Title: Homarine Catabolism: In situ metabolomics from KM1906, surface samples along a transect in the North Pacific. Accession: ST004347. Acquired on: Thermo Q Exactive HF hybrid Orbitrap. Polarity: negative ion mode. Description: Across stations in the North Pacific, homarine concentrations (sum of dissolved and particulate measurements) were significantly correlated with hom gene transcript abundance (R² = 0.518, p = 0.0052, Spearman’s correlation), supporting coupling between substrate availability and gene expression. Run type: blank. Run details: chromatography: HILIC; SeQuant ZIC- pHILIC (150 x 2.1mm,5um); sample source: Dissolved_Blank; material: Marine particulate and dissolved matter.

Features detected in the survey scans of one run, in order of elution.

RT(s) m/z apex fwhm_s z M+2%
1007 212.018 1.5e5 82 - -
1007 152.046 1.4e5 11 - -
1007 113.035 1.3e5 19 - -
1007 198.078 1.3e5 12 - -
1007 67.029 1.2e5 16 - -
1007 139.050 1.1e5 8 - -
1007 127.050 1.0e5 19 - -
1007 112.998 8.8e4 17 - -
1008 171.067 2.1e5 16 - -
1008 63.961 5.6e4 17 - -
1009 292.892 9.4e4 80 - -
1009 87.008 8.7e4 123 - -
1009 115.003 6.9e4 27 - -
1010 157.011 1.1e5 46 - -
1010 436.858 1.0e5 38 - -
1010 150.937 7.8e4 35 - -
1010 256.236 6.0e4 5 - -
1010 123.893 5.0e4 14 - -
1011 200.986 7.1e4 5 - -
1011 93.018 5.8e4 21 - -
1012 297.917 5.2e4 7 - -
1014 211.278 1.5e5 44 - -
1015 112.936 5.1e4 6 - -
1016 211.912 3.1e5 7 - -
1016 280.903 8.1e4 20 - -
1016 215.082 5.9e4 6 - -
1017 212.240 1.7e5 11 - -
1017 61.036 8.2e4 82 - -
1017 350.861 7.2e4 4 - -
1017 160.051 7.1e4 8 - -
1017 200.986 6.3e4 6 - -
1019 158.016 3.7e4 9 - -
1020 118.941 7.6e4 21 - -
1020 259.921 7.4e4 9 - -
1021 328.879 5.9e4 9 - -
1021 112.998 5.5e4 6 - -
1021 360.889 3.9e4 4 - -
1021 299.913 5.8e4 6 - -
1022 123.055 3.2e5 4 - -
1022 124.051 3.0e5 4 - -
1022 175.062 2.8e5 4 - -
1022 157.051 2.7e5 4 - -
1022 110.035 2.5e5 5 - -
1022 97.040 2.2e5 4 - -
1022 108.019 2.1e5 4 - -
1022 149.046 1.7e5 5 - -
1022 187.062 1.4e5 7 - -
1022 69.008 1.2e5 5 - -
1022 140.046 1.1e5 4 - -
1022 119.024 1.1e5 32 - -
1022 172.062 1.0e5 24 - -
1022 146.035 1.0e5 9 - -
1022 173.046 9.9e4 8 - -
1022 173.083 9.6e4 19 - -
1022 96.008 9.6e4 5 - -
1022 198.078 8.9e4 19 - -
1022 133.040 7.4e4 10 - -
1022 216.089 7.3e4 12 - -
1022 94.029 6.9e4 23 - -
1022 174.067 5.9e4 12 - -
1022 129.030 5.3e4 14 - -
1023 184.967 9.8e4 153 - -
1023 420.855 7.0e4 19 - -
1023 337.899 5.7e4 6 - -
1024 212.018 1.4e5 9 - -
1025 188.939 2.9e5 186 - -
1025 350.861 7.5e4 7 - -
1025 146.097 6.6e4 30 - -
1025 63.961 5.1e4 5 - -
1026 196.976 2.2e5 13 - -
1026 102.055 1.0e5 64 - -
1027 227.028 8.9e4 23 - -
1027 237.124 7.3e4 10 - -
1027 78.966 6.2e4 15 - -
1027 283.630 6.1e4 8 - -
1028 160.051 9.7e4 12 - -
1028 212.240 8.8e4 5 - -
1028 100.039 7.8e4 14 - -
1028 297.917 7.3e4 29 - -
1028 140.977 4.9e4 14 - -
1029 174.961 5.7e4 35 - -
1029 246.930 5.0e4 8 - -
1029 93.017 4.0e4 11 - -
1030 61.009 8.6e4 8 - -
1030 71.013 8.1e4 150 - -
1030 61.036 5.3e4 6 - -
1031 143.070 8.0e4 13 - -
1032 212.132 1.4e5 59 - -
1032 89.023 1.0e5 51 - -
1032 112.998 4.6e4 11 - -
1033 122.035 3.0e5 5 - -
1033 66.009 2.1e5 19 - -
1033 65.997 1.8e5 7 - -
1033 108.019 1.6e5 16 - -
1033 67.029 9.8e4 62 - -
1033 84.019 9.0e4 28 - -
1033 134.071 7.2e4 17 - -
1033 228.050 5.9e4 23 - -
1033 127.039 4.9e4 8 - -
1034 150.937 7.2e4 24 - -
1034 152.035 5.1e4 14 - -
1034 157.086 4.8e4 19 - -
1035 458.840 7.1e4 48 - -
1036 108.056 5.4e4 7 - -
1037 300.904 1.0e5 10 - -
1038 212.019 1.3e5 7 - -
1038 176.929 5.6e4 8 - -
1039 212.236 2.8e5 8 - -
1039 212.876 1.3e5 55 - -
1039 212.015 1.0e5 19 - -
1039 155.946 1.0e5 39 - -
1039 111.019 1.0e5 5 - -
1039 192.911 8.6e4 18 - -
1039 88.003 8.2e4 54 - -
1039 158.016 5.2e4 8 - -
1039 170.027 5.1e4 11 - -
1039 72.008 4.7e4 12 - -
1040 156.942 2.8e5 186 - -
1040 294.904 1.3e5 68 - -
1040 262.908 1.1e5 29 - -
1040 138.030 7.2e4 9 - -
1040 172.007 6.2e4 10 - -
1041 165.077 6.1e4 7 - -
1041 123.019 5.2e4 7 - -
1042 337.898 5.3e4 13 - -
1043 166.957 2.0e5 100 - -
1043 100.039 9.0e4 46 - -
1043 173.083 8.8e4 53 - -
1043 117.018 8.0e4 80 - -
1043 190.073 7.4e4 24 - -
1043 140.046 6.0e4 23 - -
1043 165.019 5.5e4 16 - -
1044 65.997 1.8e5 8 - -
1044 147.067 1.5e5 17 - -
1044 149.046 1.1e5 12 - -
1044 160.051 8.4e4 20 - -
1044 96.008 8.4e4 20 - -
1044 152.046 8.1e4 18 - -
1044 184.062 7.7e4 7 - -
1044 164.082 6.5e4 6 - -
1044 129.030 5.8e4 23 - -
1044 110.043 4.7e4 6 - -
1045 122.967 2.6e5 50 - -
1045 222.915 2.2e5 98 - -
1045 420.855 8.5e4 21 - -
1045 118.941 8.0e4 11 - -
1045 227.028 7.0e4 5 - -
1045 280.903 6.5e4 11 - -
1046 202.073 7.8e4 24 - -
1046 166.061 7.0e4 16 - -
1047 328.879 7.4e4 28 - -
1047 334.896 7.3e4 23 - -
1048 164.046 6.9e4 16 - -
1048 96.056 6.8e4 11 - -
1049 113.035 1.0e5 9 - -
1049 101.023 9.1e4 14 - -
1049 436.858 7.7e4 13 - -
1049 143.071 5.9e4 27 - -
1049 268.925 5.3e4 10 - -
1049 103.039 4.9e4 6 - -
1049 100.003 4.5e4 7 - -
1049 165.040 3.9e4 11 - -
1050 360.889 6.7e4 13 - -
1050 201.078 5.4e4 22 - -
1050 216.921 4.5e4 6 - -
1051 146.097 6.0e4 12 - -
1051 176.929 5.0e4 9 - -
1052 256.236 7.4e4 39 - -
1052 212.019 1.1e5 8 - -
1052 198.078 8.1e4 36 - -
1052 283.630 6.3e4 45 - -
1053 313.931 9.1e4 49 - -
1053 102.055 7.2e4 9 - -
1053 61.036 6.3e4 7 - -
1053 335.902 5.4e4 14 - -
1053 96.987 4.2e4 6 - -
1054 300.904 7.9e4 15 - -
1054 114.933 6.2e4 13 - -
1054 270.992 5.6e4 8 - -
1054 133.059 5.4e4 23 - -
1054 123.019 4.7e4 10 - -
1054 123.912 3.9e4 5 - -
1055 134.972 1.7e5 99 - -
1055 235.121 6.2e4 7 - -
1055 206.163 4.3e4 11 - -
1056 108.056 5.4e4 8 - -
1056 185.083 4.3e4 8 - -
1057 234.921 6.7e4 30 - -
1058 146.035 7.7e4 13 - -
1058 233.924 7.6e4 6 - -
1058 215.082 5.5e4 10 - -
1058 120.019 4.9e4 13 - -
1060 228.050 6.7e4 7 - -
1061 96.969 1.6e5 70 - -
1061 414.876 6.5e4 7 - -
1061 113.035 5.3e4 7 - -
1061 237.124 4.3e4 7 - -
1062 127.050 6.1e4 16 - -
1062 196.903 6.0e4 20 - -
1064 456.821 9.9e4 22 - -
1065 95.975 1.1e5 25 - -
1066 137.940 1.6e5 19 - -
1066 205.996 1.1e5 8 - -
1066 174.946 7.9e4 63 - -
1066 406.903 6.7e4 13 - -
1067 105.045 2.9e5 3 - -
1067 96.008 9.3e4 20 - -
1067 72.992 5.8e4 10 - -
1067 78.966 4.7e4 15 - -
1067 200.986 1.1e5 22 - -
1067 588.701 8.9e4 18 - -
1067 350.861 6.8e4 27 - -
1068 262.878 6.7e4 9 - -
1069 298.859 1.5e5 7 - -
1069 276.848 9.6e4 13 - -
1069 270.926 8.6e4 15 - -
1069 174.937 8.5e4 6 - -
1069 107.037 7.1e4 22 - -
1069 192.911 5.9e4 27 - -
1069 460.835 5.3e4 7 - -
1069 98.955 5.2e4 7 - -
1070 420.843 3.0e5 10 - -
1070 61.001 3.0e5 7 - -
1070 376.836 2.8e5 8 - -
1070 544.737 2.5e5 8 - -
1070 279.847 1.9e5 12 - -
1070 322.848 1.8e5 22 - -
1070 342.866 1.8e5 12 - -
1070 268.856 1.4e5 13 - -
1070 498.820 8.3e4 10 - -
1070 294.849 7.0e4 12 - -
1070 273.883 6.1e4 23 - -
1071 272.883 3.0e5 25 - -
1071 257.865 1.1e5 9 - -
1071 228.050 6.8e4 18 - -
1071 560.794 5.2e4 8 - -
1071 91.980 4.9e4 10 - -
1071 123.913 4.2e4 6 - -
1072 122.035 3.0e5 11 - -
1072 212.132 1.3e5 21 - -
1072 135.055 9.3e4 12 - -
1072 161.046 8.8e4 39 - -
1072 61.036 7.9e4 23 - -
1072 94.029 7.5e4 24 - -
1072 146.920 6.6e4 11 - -
1072 401.829 6.2e4 10 - -
1073 378.844 3.0e5 21 - -
1073 566.718 1.2e5 15 - -
1073 77.968 5.1e4 9 - -
1074 434.839 8.0e4 20 - -
1074 133.040 7.1e4 18 - -
1074 252.924 6.7e4 12 - -
1074 146.072 6.5e4 11 - -
1074 61.027 6.3e4 14 - -
1074 114.933 6.1e4 7 - -
1074 161.082 5.1e4 8 - -
1075 400.826 1.3e5 12 - -
1075 298.830 7.4e4 14 - -
1075 178.061 7.2e4 6 - -
1076 244.976 1.4e5 12 - -
1076 414.876 7.2e4 33 - -
1077 316.832 7.6e4 6 - -
1077 115.003 6.6e4 41 - -
1078 127.050 5.7e4 19 - -
1079 388.820 1.2e5 21 - -
1079 205.490 1.0e5 20 - -
1079 406.902 8.7e4 14 - -
1079 119.024 8.7e4 11 - -
1080 220.936 7.0e4 25 - -
1080 146.024 5.6e4 9 - -
1082 258.921 1.9e5 86 - -
1082 227.028 8.5e4 14 - -
1083 140.965 4.2e4 8 - -
1084 237.124 7.2e4 16 - -
1084 257.925 6.5e4 13 - -
1084 216.921 4.9e4 9 - -
1084 112.998 4.6e4 8 - -
1084 93.017 4.4e4 5 - -
1085 91.980 3.9e4 7 - -
1086 244.906 5.2e4 15 - -
1086 436.858 5.0e4 8 - -
1087 87.019 3.7e4 7 - -
1088 133.040 7.3e4 10 - -
1088 215.083 5.0e4 11 - -
1089 298.914 1.8e5 94 - -
1089 177.078 1.3e5 12 - -
1089 202.073 8.3e4 29 - -
1089 190.073 6.5e4 8 - -
1089 74.993 6.2e4 16 - -
1089 133.059 5.7e4 21 - -
1089 140.977 4.2e4 7 - -
1090 173.046 7.8e4 14 - -
1090 102.055 6.9e4 25 - -
1090 103.998 6.8e4 23 - -
1090 123.019 5.8e4 6 - -
1090 180.958 5.7e4 10 - -
1090 99.044 4.3e4 14 - -
1091 358.881 1.3e5 36 - -
1091 89.023 1.1e5 31 - -
1091 150.937 5.8e4 14 - -
1091 63.961 5.7e4 21 - -
1091 335.903 5.4e4 5 - -
1091 114.933 4.7e4 8 - -
1093 117.018 7.4e4 57 - -
1095 211.912 3.2e5 5 - -
1095 234.921 5.7e4 14 - -
1095 184.062 5.7e4 7 - -
1095 95.975 5.6e4 12 - -
1095 123.958 5.1e4 7 - -
1095 292.892 1.4e5 10 - -
1095 93.019 8.0e4 12 - -
1095 158.016 6.8e4 11 - -
1095 77.968 6.7e4 16 - -
1095 235.121 6.5e4 30 - -
1095 165.040 5.8e4 7 - -
1096 256.236 5.9e4 11 - -
1097 96.959 2.6e5 60 - -
1097 61.009 7.5e4 15 - -
1097 384.804 5.0e4 7 - -
1098 276.932 9.9e4 76 - -
1098 107.037 8.1e4 17 - -
1098 99.044 6.0e4 5 - -
1099 135.035 9.1e4 47 - -
1099 146.097 9.0e4 21 - -
1099 146.035 6.9e4 5 - -
1100 124.051 2.0e5 8 - -
1100 119.061 5.9e4 10 - -
1100 157.086 5.9e4 10 - -
1101 340.840 2.5e5 11 - -
1101 66.009 2.1e5 6 - -
1101 362.822 1.4e5 12 - -
1101 84.019 1.1e5 8 - -
1101 300.904 7.8e4 24 - -
1101 196.935 6.6e4 14 - -
1101 78.966 5.4e4 21 - -
1101 140.977 5.3e4 12 - -
1101 146.024 4.9e4 20 - -
1102 204.913 7.9e4 26 - -
1102 378.844 5.4e4 6 - -
1103 61.037 6.9e4 19 - -
1103 436.858 6.4e4 10 - -
1104 458.840 6.5e4 28 - -
1105 162.066 2.2e5 10 - -
1105 138.066 1.9e5 18 - -
1105 137.035 1.8e5 5 - -
1105 144.056 1.7e5 6 - -
1105 212.018 1.5e5 88 - -
1105 198.078 1.2e5 18 - -
1105 227.030 1.1e5 88 - -
1105 138.030 1.0e5 8 - -
1105 96.056 9.2e4 22 - -
1105 135.030 7.5e4 7 - -
1105 112.998 7.4e4 32 - -
1105 63.961 6.1e4 5 - -
1106 212.016 1.2e5 7 - -
1106 200.986 7.4e4 17 - -
1106 203.093 5.8e4 7 - -
1106 61.027 5.1e4 5 - -
1107 212.240 1.1e5 30 - -
1107 334.896 7.0e4 7 - -
1107 420.855 5.7e4 9 - -
1108 212.130 1.3e5 7 - -
1108 337.898 7.3e4 9 - -
1109 133.051 2.8e5 9 - -
1109 244.906 5.5e4 19 - -
1109 121.040 2.0e5 9 - -
1109 102.055 8.3e4 35 - -
1109 72.992 7.8e4 37 - -
1109 143.070 7.6e4 51 - -
1110 81.045 3.2e5 13 - -
1110 110.035 2.5e5 6 - -
1110 125.035 1.7e5 10 - -
1110 90.009 1.6e5 5 - -
1110 113.035 1.3e5 23 - -
1110 61.009 8.2e4 10 - -
1110 196.935 7.2e4 22 - -
1110 123.960 4.9e4 7 - -
1111 94.004 6.5e4 4 - -
1112 199.170 9.6e4 57 - -
1112 123.891 4.4e4 6 - -
1113 212.133 1.3e5 8 - -
1114 77.968 4.7e4 7 - -
1115 189.078 3.0e5 7 - -
1115 175.062 3.0e5 19 - -
1115 147.067 2.4e5 7 - -
1115 186.078 2.1e5 20 - -
1115 160.051 2.1e5 18 - -
1115 198.078 2.0e5 4 - -
1115 149.046 2.0e5 8 - -
1115 187.062 1.8e5 11 - -
1115 146.071 1.7e5 7 - -
1115 173.046 1.7e5 11 - -
1115 202.073 1.7e5 6 - -
1115 119.024 1.6e5 7 - -
1115 123.019 1.6e5 8 - -
1115 116.024 1.4e5 12 - -
1115 190.073 1.4e5 15 - -
1115 166.061 1.4e5 46 - -
1115 201.078 1.3e5 7 - -
1115 146.035 1.3e5 17 - -
